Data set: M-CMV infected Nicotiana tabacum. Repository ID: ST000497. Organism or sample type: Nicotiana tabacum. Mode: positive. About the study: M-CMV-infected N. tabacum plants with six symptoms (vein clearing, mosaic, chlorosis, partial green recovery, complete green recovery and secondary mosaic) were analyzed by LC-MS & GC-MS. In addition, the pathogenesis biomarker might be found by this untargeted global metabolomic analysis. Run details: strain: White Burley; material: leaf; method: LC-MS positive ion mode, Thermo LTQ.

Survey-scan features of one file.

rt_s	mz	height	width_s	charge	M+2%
140	263.2	1.6e4	2	-	-
140	336.3	1.0e4	2	-	-
140	252.1	1.0e4	7	-	-
141	473.2	1.8e4	2	1	22
141	697.3	1.2e4	2	-	-
141	243.2	1.1e4	3	-	-
141	238.2	1.0e4	3	-	-
141	342.2	5.1e4	2	1	-
141	392.3	5.1e4	2	1	22
141	312.2	2.8e4	3	1	-
141	352.1	2.3e4	3	-	-
141	347.2	2.2e4	2	-	-
141	446.0	1.9e4	9	-	-
141	144.1	1.9e4	3	-	-
141	386.4	1.9e4	3	-	-
141	334.6	1.5e4	10	-	-
141	156.2	1.3e4	2	-	-
141	354.2	1.3e4	3	-	-
141	359.2	1.2e4	2	-	-
141	253.2	1.1e4	4	-	-
142	281.2	2.2e4	5	-	-
142	668.4	1.1e4	7	-	-
142	176.1	3.7e4	2	-	-
142	244.2	1.7e4	2	-	-
143	323.3	5.3e4	2	1	-
143	268.1	1.5e4	15	-	-
143	117.0	1.5e4	10	-	-
143	174.2	4.7e4	2	-	-
143	322.3	1.4e4	3	-	-
143	175.2	1.2e4	5	-	-
144	442.1	5.2e4	2	1	-
144	265.2	1.5e4	4	-	-
144	258.3	1.4e4	3	-	-
144	282.1	1.2e4	6	-	-
145	502.2	4.4e4	1	1	11
145	353.1	2.6e4	3	-	-
145	318.2	2.3e4	2	-	-
145	340.2	4.9e4	2	1	-
145	292.5	4.4e4	4	-	-
146	583.8	4.4e4	4	1	-
146	389.7	3.5e4	5	-	-
147	151.1	4.7e4	9	-	-
147	374.2	2.6e4	2	1	-
147	172.1	1.7e4	6	-	-
147	236.1	1.1e4	19	-	-
148	189.1	1.8e4	5	-	-
148	310.2	1.7e4	4	-	-
148	309.2	1.2e4	5	-	-
148	303.4	1.1e4	4	-	-
148	441.0	1.1e4	18	-	-
148	137.1	1.0e4	12	-	-
148	272.3	3.1e4	2	-	-
148	308.3	2.9e4	2	-	-
148	362.2	2.1e4	2	-	-
148	564.5	2.1e4	2	1	18
148	242.2	1.4e4	2	-	-
148	103.1	1.3e4	23	-	-
148	345.3	1.0e4	7	-	-
148	333.4	3.2e4	2	-	-
148	403.2	1.7e4	2	-	-
148	324.8	1.5e4	5	-	-
148	355.1	1.2e4	2	-	-
148	335.1	1.1e4	4	-	-
149	116.0	4.3e4	26	-	-
149	330.3	1.7e4	3	-	-
149	129.1	1.7e4	23	-	-
149	260.2	1.5e4	4	-	-
149	334.4	1.4e4	3	-	-
149	604.8	1.3e4	3	1	-
149	496.5	2.7e4	3	-	-
149	416.4	1.9e4	2	-	-
149	497.5	1.8e4	2	1	20
150	234.1	3.3e4	3	-	-
150	239.1	1.7e4	3	-	-
150	390.4	1.4e4	5	-	-
150	295.1	4.4e4	3	-	-
150	389.5	3.2e4	6	-	-
150	194.0	3.0e4	2	-	-
151	583.7	2.7e4	5	-	-
151	405.4	2.5e4	4	-	-
151	276.0	3.4e4	2	-	-
151	246.2	1.8e4	6	-	-
151	259.4	1.4e4	3	-	-
152	392.1	3.6e4	2	-	-
152	201.0	2.1e4	19	-	-
152	258.3	2.7e4	3	-	-
152	285.2	2.5e4	2	-	-
152	305.2	2.3e4	13	-	-
152	293.0	1.6e4	4	-	-
152	540.4	1.4e4	3	-	-
152	160.2	1.4e4	19	-	-
152	353.2	1.3e4	3	-	-
153	359.3	2.7e4	2	-	-
153	356.2	2.5e4	2	-	-
153	413.2	3.6e4	2	1	7
153	314.3	1.2e4	3	-	-
153	181.1	5.2e4	46	-	-
153	500.7	1.5e4	5	-	-
154	92.2	1.4e4	24	-	-
154	637.7	1.3e4	2	-	-
